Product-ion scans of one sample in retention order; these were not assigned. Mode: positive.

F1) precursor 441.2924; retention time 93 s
98.060 51, 114.103 46, 142.086 69, 156.004 53, 171.004 108, 175.033 92, 197.129 56, 208.107 52, 226.953 51, 230.124 43, 236.032 487, 237.034 73, 238.028 51, 252.061 45, 307.068 43, 315.156 127, 377.217 44, 441.297 1000

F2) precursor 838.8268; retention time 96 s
156.003 225, 158.966 153, 175.034 322, 226.951 1000, 236.033 263, 291.978 805, 333.984 153, 362.924 839, 427.954 229, 430.914 203, 432.004 165, 449.931 246, 450.935 178, 451.885 161, 492.975 157, 514.962 161, 650.116 157, 651.045 165

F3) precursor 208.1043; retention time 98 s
98.060 68, 105.044 55, 114.090 58, 115.095 42, 118.064 126, 120.079 53, 121.027 1000, 122.083 44, 123.089 56, 133.081 45, 138.055 239, 138.127 47, 139.980 78, 144.083 48, 146.057 66, 149.106 72, 149.970 43, 159.092 42

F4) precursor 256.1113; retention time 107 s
95.048 580, 97.075 705, 99.061 482, 102.928 705, 107.048 1000, 112.084 652, 119.049 482, 120.056 464, 120.940 777, 126.102 571, 129.101 938, 136.074 679, 138.066 696, 149.068 598, 165.057 812, 170.098 821, 186.111 652, 197.102 482

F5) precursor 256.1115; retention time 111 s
97.073 763, 99.090 437, 102.929 1000, 104.052 881, 115.055 393, 120.080 422, 120.939 652, 121.026 504, 121.076 496, 126.102 459, 134.955 437, 136.075 748, 138.065 437, 141.102 466, 149.070 570, 154.096 415, 182.080 852, 182.094 785

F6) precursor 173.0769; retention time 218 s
99.041 295, 101.059 705, 103.052 190, 111.043 856, 113.059 650, 115.052 583, 116.057 181, 117.070 447, 127.053 181, 127.075 287, 128.061 574, 129.068 338, 130.064 409, 131.086 329, 134.049 207, 154.066 274, 155.068 1000, 158.084 253

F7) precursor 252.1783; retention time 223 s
95.060 47, 101.059 173, 111.043 237, 120.081 42, 121.075 138, 122.082 116, 123.055 72, 123.091 86, 129.055 45, 133.075 47, 149.071 101, 150.078 188, 151.086 374, 155.071 128, 173.080 222, 177.102 98, 193.134 1000, 194.136 113

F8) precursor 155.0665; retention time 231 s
96.083 112, 99.043 1000, 100.992 212, 103.054 197, 106.990 126, 111.044 208, 113.059 562, 115.057 130, 116.004 138, 116.059 138, 116.962 152, 117.000 115, 117.058 175, 127.050 178, 129.066 152, 129.087 141, 130.064 413, 143.072 625

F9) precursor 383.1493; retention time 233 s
104.052 585, 120.080 715, 129.102 722, 136.974 425, 147.112 368, 148.060 776, 150.058 955, 183.148 410, 211.144 533, 214.989 354, 223.071 333, 244.166 1000, 286.204 377, 298.038 927, 338.027 401, 348.169 425, 348.672 401, 367.247 429

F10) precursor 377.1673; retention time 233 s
104.052 123, 120.080 50, 129.102 72, 138.066 72, 213.158 46, 257.209 111, 257.712 49, 281.144 117, 282.137 41, 294.132 65, 303.138 196, 317.142 54, 326.146 77, 346.662 66, 347.164 42, 368.659 1000, 369.159 285, 369.661 126

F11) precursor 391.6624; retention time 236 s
104.052 278, 112.086 55, 133.031 54, 138.065 149, 150.058 54, 216.102 65, 286.107 88, 287.125 153, 288.118 82, 300.116 63, 309.121 193, 323.121 108, 332.130 97, 353.146 152, 375.142 1000, 376.141 85, 383.153 289, 383.655 104

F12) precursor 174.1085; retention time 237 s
101.002 359, 103.051 326, 106.062 271, 111.043 227, 115.054 967, 116.059 243, 117.068 1000, 119.080 309, 126.043 249, 127.053 315, 128.061 945, 128.107 939, 129.068 718, 132.101 862, 133.064 514, 133.105 271, 145.061 243, 155.061 348

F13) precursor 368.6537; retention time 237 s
104.050 181, 106.064 163, 110.069 247, 112.086 606, 114.102 158, 117.069 466, 120.079 306, 126.100 163, 128.063 272, 129.069 493, 129.101 359, 131.049 169, 168.069 192, 181.087 161, 196.095 1000, 197.097 230, 212.062 260, 230.070 157

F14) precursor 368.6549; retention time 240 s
104.051 484, 114.102 677, 116.071 693, 120.080 512, 129.069 1000, 129.102 910, 131.047 532, 134.026 457, 170.082 457, 181.087 449, 196.095 701, 197.128 579, 198.113 590, 203.104 536, 211.145 543, 293.013 532, 312.691 536, 363.689 748

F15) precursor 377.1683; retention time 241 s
104.051 115, 120.080 49, 129.068 49, 129.102 53, 138.067 57, 150.058 51, 198.113 53, 281.144 128, 303.138 200, 317.139 57, 326.144 83, 332.664 86, 368.659 1000, 369.161 320, 369.662 108, 373.161 60, 374.133 54, 375.193 70

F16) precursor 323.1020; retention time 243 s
103.052 459, 107.047 524, 112.086 697, 118.064 273, 120.080 579, 128.070 440, 129.069 386, 129.101 395, 130.006 292, 130.065 281, 131.049 692, 132.099 276, 147.092 327, 152.946 303, 167.082 270, 175.087 324, 191.081 1000, 245.186 754

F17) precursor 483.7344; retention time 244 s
110.070 119, 116.071 47, 120.080 54, 126.054 78, 129.102 66, 136.075 95, 148.060 76, 183.149 120, 209.091 74, 211.144 182, 227.140 93, 233.131 50, 245.114 1000, 246.115 79, 279.133 211, 285.118 67, 298.177 82, 376.187 240

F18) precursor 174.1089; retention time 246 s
103.052 136, 106.065 101, 115.052 586, 117.069 99, 118.065 144, 127.056 146, 128.061 706, 128.107 254, 129.069 393, 130.075 127, 132.102 1000, 133.065 120, 134.106 118, 135.089 113, 149.106 158, 152.058 104, 155.060 294, 165.066 104

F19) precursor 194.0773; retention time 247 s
103.052 18, 105.044 18, 105.057 30, 106.064 243, 107.048 1000, 107.070 27, 108.052 97, 118.064 21, 119.072 37, 120.080 731, 121.082 47, 122.084 24, 123.091 24, 134.058 42, 148.075 174, 149.080 19, 149.107 56, 194.081 21

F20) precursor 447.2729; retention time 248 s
116.015 94, 120.079 94, 129.102 161, 162.022 119, 169.133 408, 197.128 182, 201.123 935, 202.069 87, 226.156 280, 229.119 229, 244.166 345, 265.064 139, 305.095 353, 323.105 215, 333.222 1000, 333.722 405, 334.225 89, 447.278 325

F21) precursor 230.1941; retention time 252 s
98.972 222, 100.039 380, 101.022 387, 103.051 384, 114.101 496, 115.053 500, 117.070 331, 120.079 353, 125.071 323, 126.054 199, 128.061 1000, 129.070 312, 133.031 241, 133.076 395, 138.090 229, 157.064 308, 181.095 361, 227.155 350

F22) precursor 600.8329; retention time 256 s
133.060 29, 199.144 45, 227.139 233, 228.142 27, 298.177 133, 369.214 27, 548.319 27, 561.326 35, 561.821 48, 570.331 422, 570.833 232, 571.334 81, 583.815 27, 592.326 1000, 592.827 583, 593.329 203, 593.830 53, 600.839 379

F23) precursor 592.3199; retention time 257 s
199.145 105, 211.142 63, 227.139 381, 228.144 51, 270.144 122, 298.177 412, 369.214 100, 436.734 102, 472.257 85, 563.325 346, 563.825 312, 564.327 70, 585.319 1000, 585.820 552, 586.325 227, 586.821 82, 589.828 52, 590.312 110

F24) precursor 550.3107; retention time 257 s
133.059 48, 147.077 55, 183.148 47, 197.129 53, 211.144 161, 227.139 137, 244.130 1000, 245.113 103, 245.131 114, 310.211 59, 343.198 63, 362.170 62, 519.807 247, 520.306 146, 541.803 682, 542.303 324, 542.802 113, 550.313 177

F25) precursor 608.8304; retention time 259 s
136.074 160, 204.097 158, 227.139 394, 229.156 236, 297.110 185, 298.174 201, 316.128 237, 578.326 318, 581.816 418, 582.319 198, 600.323 816, 600.827 441, 601.329 159, 603.318 1000, 603.818 857, 604.321 203, 605.298 165, 608.836 348

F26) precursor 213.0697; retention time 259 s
96.079 174, 98.059 839, 105.070 267, 110.059 198, 114.090 946, 115.053 204, 118.065 230, 120.044 391, 120.081 413, 137.046 166, 138.127 884, 153.066 168, 154.073 409, 155.157 146, 164.071 922, 183.149 250, 194.118 142, 211.145 1000

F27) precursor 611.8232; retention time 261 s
227.140 233, 298.175 135, 316.130 168, 387.242 147, 575.832 131, 578.328 156, 581.820 147, 584.335 1000, 584.838 617, 585.334 512, 600.324 345, 603.320 344, 603.816 268, 606.330 856, 606.833 528, 607.333 313, 607.827 128, 608.842 142

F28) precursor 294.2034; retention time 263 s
114.091 229, 118.068 1000, 119.070 45, 120.063 67, 120.079 36, 131.084 23, 131.128 33, 142.087 160, 171.150 26, 177.091 20, 185.166 56, 188.176 35, 201.055 32, 213.165 67, 217.137 160, 230.198 274, 231.202 37, 245.133 43

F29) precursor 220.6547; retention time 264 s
105.069 297, 107.048 1000, 108.068 366, 115.052 228, 119.083 257, 120.080 458, 123.089 271, 128.119 257, 130.064 300, 131.049 395, 134.956 470, 135.091 231, 146.059 219, 148.075 917, 151.039 228, 157.074 308, 162.092 236, 177.139 623

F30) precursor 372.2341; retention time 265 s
112.085 18, 126.102 35, 159.091 54, 188.071 72, 205.097 29, 230.165 33, 239.186 18, 256.199 17, 256.210 16, 279.198 364, 279.699 90, 280.202 14, 284.207 17, 301.236 13, 342.713 13, 355.212 13, 363.726 16, 372.238 1000

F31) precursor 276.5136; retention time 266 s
104.051 208, 105.069 242, 114.102 386, 120.080 558, 129.102 257, 130.064 205, 142.085 376, 185.167 220, 188.071 208, 197.127 472, 205.101 538, 213.163 220, 215.099 337, 220.088 1000, 230.198 501, 231.112 225, 258.114 259, 273.162 215

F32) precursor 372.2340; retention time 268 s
104.052 30, 112.086 23, 126.102 58, 140.081 18, 159.092 69, 188.071 96, 205.097 36, 215.085 37, 223.156 28, 225.171 19, 242.198 22, 270.192 31, 279.198 422, 279.699 137, 280.200 21, 328.168 31, 342.713 26, 372.238 1000

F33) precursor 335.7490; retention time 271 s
114.054 91, 114.090 1000, 115.094 111, 116.070 101, 119.035 81, 126.101 60, 129.101 58, 130.064 66, 134.026 61, 136.061 889, 142.085 417, 148.061 186, 176.053 99, 183.151 64, 188.070 103, 213.159 115, 215.152 59, 232.178 99

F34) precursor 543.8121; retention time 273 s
187.108 71, 199.144 61, 227.139 263, 228.142 41, 298.176 162, 386.720 31, 422.239 45, 491.295 33, 499.313 34, 504.303 37, 513.309 358, 513.811 160, 514.312 69, 535.305 1000, 535.806 586, 536.307 169, 536.808 50, 543.819 274

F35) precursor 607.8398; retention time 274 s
133.060 34, 213.160 43, 227.139 87, 241.155 229, 298.177 54, 312.192 128, 555.325 30, 568.335 44, 568.829 60, 577.339 449, 577.841 261, 578.341 90, 590.822 32, 599.334 1000, 599.835 543, 600.336 178, 600.839 58, 607.847 335

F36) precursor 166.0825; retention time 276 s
96.041 42, 99.009 41, 100.006 43, 100.074 39, 103.053 880, 104.055 71, 105.043 101, 105.069 103, 106.064 86, 107.001 43, 110.057 59, 116.963 39, 119.072 51, 120.080 1000, 121.077 50, 148.061 50, 151.039 41, 154.066 56

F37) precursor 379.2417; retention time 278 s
112.086 22, 115.086 18, 126.102 42, 159.092 59, 188.071 77, 205.097 32, 230.165 38, 239.187 20, 253.166 16, 256.213 22, 284.208 17, 286.206 334, 286.707 94, 287.209 16, 301.235 16, 349.722 20, 370.732 16, 379.246 1000

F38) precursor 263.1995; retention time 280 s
99.079 204, 101.058 1000, 102.061 47, 111.043 715, 112.046 57, 112.086 48, 115.085 42, 117.090 98, 120.080 137, 126.102 57, 129.054 584, 130.063 72, 131.048 145, 135.101 120, 146.059 54, 188.071 70, 227.128 143, 245.138 105

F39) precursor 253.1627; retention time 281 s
112.086 363, 115.086 299, 118.064 121, 126.102 441, 130.064 903, 132.080 214, 144.080 109, 146.059 345, 159.092 660, 170.060 368, 188.071 1000, 188.151 417, 189.074 118, 221.160 279, 237.831 584, 238.165 249, 239.186 137, 253.166 123

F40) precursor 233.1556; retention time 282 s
103.053 141, 105.069 166, 112.086 213, 126.101 145, 130.064 334, 131.049 530, 132.079 337, 144.078 176, 146.059 265, 157.108 209, 158.083 153, 159.091 1000, 170.060 182, 187.086 155, 188.072 548, 189.091 247, 191.119 334, 217.086 361

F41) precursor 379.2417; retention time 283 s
112.086 16, 115.086 11, 126.102 31, 159.092 49, 188.071 61, 205.097 26, 230.165 32, 239.187 15, 253.166 12, 256.213 15, 263.203 11, 284.209 13, 286.206 292, 286.707 86, 287.209 14, 349.722 16, 370.732 15, 379.246 1000

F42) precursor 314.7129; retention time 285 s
100.074 28, 114.090 1000, 115.093 78, 131.048 23, 142.086 955, 143.089 57, 150.129 65, 171.149 69, 185.165 175, 186.168 22, 188.176 239, 189.179 29, 196.133 81, 213.160 409, 214.163 54, 220.168 63, 227.176 44, 301.260 93

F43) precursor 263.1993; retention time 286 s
101.058 313, 103.053 322, 111.044 187, 112.085 99, 115.085 106, 117.068 69, 117.090 73, 120.080 154, 126.101 153, 129.054 153, 129.070 90, 130.067 79, 131.048 1000, 132.052 196, 135.091 180, 146.060 91, 203.155 256, 249.160 459

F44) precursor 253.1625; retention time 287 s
112.086 355, 115.086 255, 126.102 407, 130.064 862, 132.080 202, 146.060 331, 159.092 649, 170.060 322, 188.071 1000, 188.151 410, 189.074 116, 205.097 113, 221.160 309, 225.171 125, 237.831 767, 238.165 322, 239.187 123, 253.166 143

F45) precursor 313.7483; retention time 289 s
114.090 908, 116.015 66, 120.080 113, 142.086 1000, 143.089 72, 150.129 81, 162.037 59, 171.149 66, 185.165 227, 188.176 263, 196.133 98, 213.160 517, 214.163 58, 220.168 88, 227.176 64, 301.260 134, 311.069 58, 313.752 160

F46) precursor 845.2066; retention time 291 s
97.027 23, 126.054 15, 136.061 794, 137.064 46, 144.065 13, 232.082 18, 348.070 1000, 349.073 111, 350.076 15, 410.027 43, 540.036 66, 633.209 17, 845.214 39

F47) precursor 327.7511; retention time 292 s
100.074 34, 114.090 850, 115.094 57, 131.128 84, 142.086 673, 143.089 42, 171.149 1000, 172.152 96, 185.165 135, 188.175 58, 199.144 303, 200.147 48, 213.166 171, 227.174 31, 230.198 270, 231.200 41, 312.228 374, 313.231 65

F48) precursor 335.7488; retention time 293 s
100.110 134, 104.053 134, 114.091 1000, 130.063 152, 136.061 447, 142.086 528, 148.062 187, 159.091 188, 185.166 169, 188.070 321, 204.124 526, 213.162 256, 230.198 150, 253.165 403, 271.185 134, 273.130 161, 294.143 186, 294.186 184

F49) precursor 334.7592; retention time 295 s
100.074 47, 114.090 1000, 115.094 64, 131.128 45, 142.086 850, 143.089 59, 185.165 356, 186.168 36, 188.176 25, 196.134 19, 213.161 418, 214.164 50, 227.176 19, 230.197 154, 240.182 17, 326.245 340, 327.249 64, 334.763 96

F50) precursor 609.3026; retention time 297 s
128.069 116, 142.085 79, 170.081 156, 185.165 91, 188.091 174, 213.160 127, 230.198 59, 250.143 91, 326.244 191, 334.763 1000, 335.264 379, 335.766 114, 343.282 338, 344.284 60, 425.192 275, 456.366 148, 555.431 87, 609.310 333

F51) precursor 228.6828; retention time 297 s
105.032 297, 114.103 528, 117.068 274, 127.979 208, 128.056 250, 129.070 245, 134.096 901, 152.106 1000, 153.111 208, 153.964 231, 170.996 278, 175.075 231, 181.099 396, 181.119 236, 187.087 458, 196.010 425, 198.112 344, 208.145 231

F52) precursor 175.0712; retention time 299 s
95.048 61, 103.053 101, 105.030 68, 105.075 40, 115.052 161, 117.070 199, 126.046 56, 127.054 324, 128.062 933, 128.143 42, 129.045 44, 129.069 1000, 130.067 95, 133.064 114, 145.065 50, 155.060 251, 156.065 60, 157.064 104

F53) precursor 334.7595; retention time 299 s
100.074 48, 114.090 1000, 115.094 67, 131.128 51, 142.086 904, 143.089 63, 185.165 433, 186.168 47, 188.176 26, 196.134 21, 213.161 512, 214.164 62, 227.176 24, 230.198 180, 231.201 21, 326.245 457, 327.249 85, 334.763 154

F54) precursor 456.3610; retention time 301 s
102.052 186, 114.090 757, 120.080 277, 134.025 178, 136.063 327, 142.085 713, 157.065 205, 173.061 191, 185.165 193, 213.157 220, 215.140 178, 219.074 186, 229.154 228, 263.139 238, 334.763 688, 343.282 515, 426.213 176, 456.365 1000

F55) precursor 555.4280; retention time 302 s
120.078 232, 129.101 201, 141.102 241, 142.086 353, 169.095 232, 173.042 517, 177.033 1000, 179.049 226, 201.105 276, 229.153 452, 232.132 211, 263.139 297, 326.208 536, 326.245 313, 334.765 192, 399.049 229, 421.128 279, 555.436 384

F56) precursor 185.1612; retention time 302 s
97.968 488, 98.960 201, 105.032 226, 106.063 201, 114.984 213, 115.053 1000, 117.071 219, 121.967 213, 124.943 213, 128.059 238, 128.937 238, 129.064 268, 133.015 219, 143.075 433, 144.043 207, 149.052 268, 173.042 238, 183.092 311

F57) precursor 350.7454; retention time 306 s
104.052 90, 114.090 360, 117.069 170, 118.068 1000, 142.086 333, 185.165 65, 213.163 124, 217.137 297, 230.197 108, 245.132 112, 271.131 70, 294.136 69, 326.248 66, 336.651 493, 337.152 220, 343.282 510, 344.285 93, 350.749 140

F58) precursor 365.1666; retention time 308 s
100.073 93, 104.052 73, 114.090 538, 118.067 745, 120.080 78, 128.071 62, 129.069 60, 134.027 1000, 141.067 73, 142.086 184, 155.070 99, 157.066 73, 169.133 62, 173.042 641, 174.053 80, 215.118 70, 217.137 119, 262.169 116

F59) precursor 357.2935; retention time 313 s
100.075 62, 100.111 1000, 104.051 77, 114.090 985, 115.093 66, 117.069 59, 118.068 295, 128.061 216, 128.106 276, 134.026 749, 142.086 398, 156.101 99, 161.043 70, 173.042 222, 213.161 65, 245.142 63, 262.170 73, 343.282 64

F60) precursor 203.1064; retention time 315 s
103.053 65, 106.064 460, 108.080 48, 115.054 87, 116.060 44, 117.056 112, 117.069 74, 118.065 932, 119.068 101, 119.083 43, 120.081 57, 128.062 91, 129.068 102, 134.085 56, 135.091 1000, 136.093 81, 145.076 44, 173.060 163

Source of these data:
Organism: Photorhabdus or Xenorhabdus
Instrument: impact
Preparation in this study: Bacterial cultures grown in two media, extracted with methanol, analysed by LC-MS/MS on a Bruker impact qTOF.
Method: Bruker impact qTOF LC-MS/MS
Material: bacterial culture extract
Extract: methanol
Project: PhotoXeno Thai screen
Tags: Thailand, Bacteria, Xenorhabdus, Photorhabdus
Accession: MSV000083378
